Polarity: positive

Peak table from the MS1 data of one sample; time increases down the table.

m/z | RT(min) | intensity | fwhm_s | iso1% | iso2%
121.957 | 18.02 | 6.4e0 | 4 | - | -
465.726 | 18.02 | 5.1e0 | 5 | - | -
247.872 | 18.03 | 1.7e1 | 5 | - | -
276.336 | 18.03 | 7.8e0 | 8 | - | -
398.767 | 18.03 | 6.9e0 | 5 | - | -
638.667 | 18.03 | 5.1e0 | 3 | - | -
402.814 | 18.03 | 5.1e0 | 4 | - | -
169.987 | 18.04 | 3.0e1 | 3 | - | -
109.028 | 18.04 | 1.6e1 | 3 | - | -
685.594 | 18.04 | 7.1e0 | 4 | - | -
160.991 | 18.04 | 6.1e0 | 6 | - | -
480.724 | 18.05 | 2.9e1 | 11 | - | -
285.906 | 18.05 | 2.5e1 | 4 | - | -
263.877 | 18.05 | 4.1e1 | 11 | - | -
276.909 | 18.05 | 3.0e1 | 3 | - | -
180.992 | 18.05 | 1.3e1 | 3 | - | -
274.345 | 18.05 | 8.1e0 | 7 | - | -
102.032 | 18.05 | 7.1e0 | 4 | - | -
507.729 | 18.06 | 1.2e1 | 7 | - | -
405.794 | 18.06 | 6.1e0 | 4 | - | -
304.905 | 18.07 | 2.9e1 | 4 | - | -
509.728 | 18.07 | 2.8e1 | 5 | - | -
419.817 | 18.07 | 4.1e0 | 4 | - | -
185.920 | 18.08 | 1.0e1 | 5 | - | -
122.973 | 18.08 | 5.1e0 | 9 | - | -
102.014 | 18.08 | 5.1e0 | 6 | - | -
256.897 | 18.09 | 3.0e1 | 7 | - | -
156.974 | 18.09 | 2.1e1 | 4 | - | -
406.801 | 18.09 | 2.0e1 | 4 | - | -
111.525 | 18.09 | 1.0e1 | 4 | - | -
286.904 | 18.10 | 8.5e0 | 7 | - | -
318.800 | 18.11 | 3.5e1 | 6 | - | -
145.939 | 18.11 | 2.7e1 | 8 | - | -
310.859 | 18.11 | 1.0e1 | 2 | - | -
131.939 | 18.11 | 9.4e0 | 4 | - | -
398.752 | 18.11 | 6.1e0 | 5 | - | -
276.905 | 18.12 | 2.6e1 | 4 | - | -
127.969 | 18.12 | 1.2e1 | 5 | - | -
108.965 | 18.12 | 9.1e0 | 4 | - | -
100.025 | 18.12 | 5.1e0 | 4 | - | -
107.960 | 18.12 | 5.1e0 | 5 | - | -
102.954 | 18.14 | 6.3e0 | 3 | - | -
318.804 | 18.15 | 3.0e1 | 8 | - | -
305.914 | 18.15 | 2.4e1 | 6 | - | -
183.998 | 18.15 | 2.3e1 | 5 | - | -
148.475 | 18.15 | 8.1e0 | 4 | - | -
235.879 | 18.15 | 8.1e0 | 3 | - | -
187.959 | 18.15 | 8.1e0 | 4 | - | -
100.512 | 18.16 | 2.2e1 | 5 | - | -
102.098 | 18.16 | 1.6e1 | 4 | - | -
289.888 | 18.16 | 7.1e0 | 4 | - | -
213.891 | 18.16 | 7.1e0 | 5 | - | -
185.990 | 18.16 | 3.2e1 | 7 | - | -
131.973 | 18.16 | 1.3e1 | 4 | - | -
156.978 | 18.16 | 1.2e1 | 4 | - | -
160.993 | 18.16 | 1.1e1 | 4 | - | -
247.874 | 18.18 | 2.4e1 | 3 | - | -
138.972 | 18.19 | 9.1e0 | 4 | - | -
151.954 | 18.19 | 7.1e0 | 4 | - | -
172.003 | 18.20 | 1.7e1 | 5 | - | -
414.753 | 18.20 | 1.4e1 | 7 | - | -
169.991 | 18.20 | 1.4e1 | 3 | - | -
201.868 | 18.20 | 5.1e0 | 5 | - | -
277.918 | 18.21 | 1.9e1 | 3 | - | -
118.948 | 18.21 | 1.2e1 | 3 | - | -
103.959 | 18.21 | 9.9e0 | 4 | - | -
342.865 | 18.21 | 4.1e0 | 4 | - | -
141.007 | 18.21 | 8.1e0 | 4 | - | -
244.880 | 18.22 | 1.8e1 | 5 | - | -
482.726 | 18.23 | 5.1e0 | 5 | - | -
117.942 | 18.24 | 1.9e1 | 19 | - | -
422.761 | 18.24 | 4.1e0 | 4 | - | -
415.767 | 18.25 | 7.1e0 | 4 | - | -
108.964 | 18.26 | 9.1e0 | 6 | - | -
410.803 | 18.26 | 9.1e0 | 4 | - | -
155.969 | 18.26 | 5.1e0 | 3 | - | -
204.977 | 18.26 | 4.1e0 | 3 | - | -
126.976 | 18.26 | 1.8e1 | 4 | - | -
235.881 | 18.26 | 1.2e1 | 5 | - | -
597.652 | 18.27 | 5.1e0 | 3 | - | -
305.913 | 18.28 | 2.1e1 | 3 | - | -
291.866 | 18.28 | 8.1e0 | 4 | - | -
107.966 | 18.28 | 6.1e0 | 4 | - | -
512.830 | 18.29 | 1.2e1 | 5 | - | -
100.960 | 18.29 | 5.1e0 | 5 | - | -
463.732 | 18.29 | 4.1e0 | 5 | - | -
100.933 | 18.31 | 8.1e0 | 5 | - | -
172.000 | 18.32 | 6.1e0 | 4 | - | -
138.980 | 18.32 | 4.3e0 | 4 | - | -
121.132 | 18.32 | 4.1e0 | 6 | - | -
186.964 | 18.33 | 3.5e1 | 5 | - | -
100.513 | 18.33 | 1.1e1 | 4 | - | -
112.020 | 18.34 | 1.1e1 | 4 | - | -
318.805 | 18.35 | 1.1e1 | 7 | - | -
160.984 | 18.36 | 1.0e1 | 4 | - | -
201.017 | 18.37 | 2.0e1 | 6 | - | -
102.099 | 18.37 | 1.6e1 | 4 | - | -
101.967 | 18.37 | 6.5e0 | 7 | - | -
102.015 | 18.37 | 4.1e0 | 3 | - | -
118.951 | 18.37 | 3.1e1 | 5 | - | -
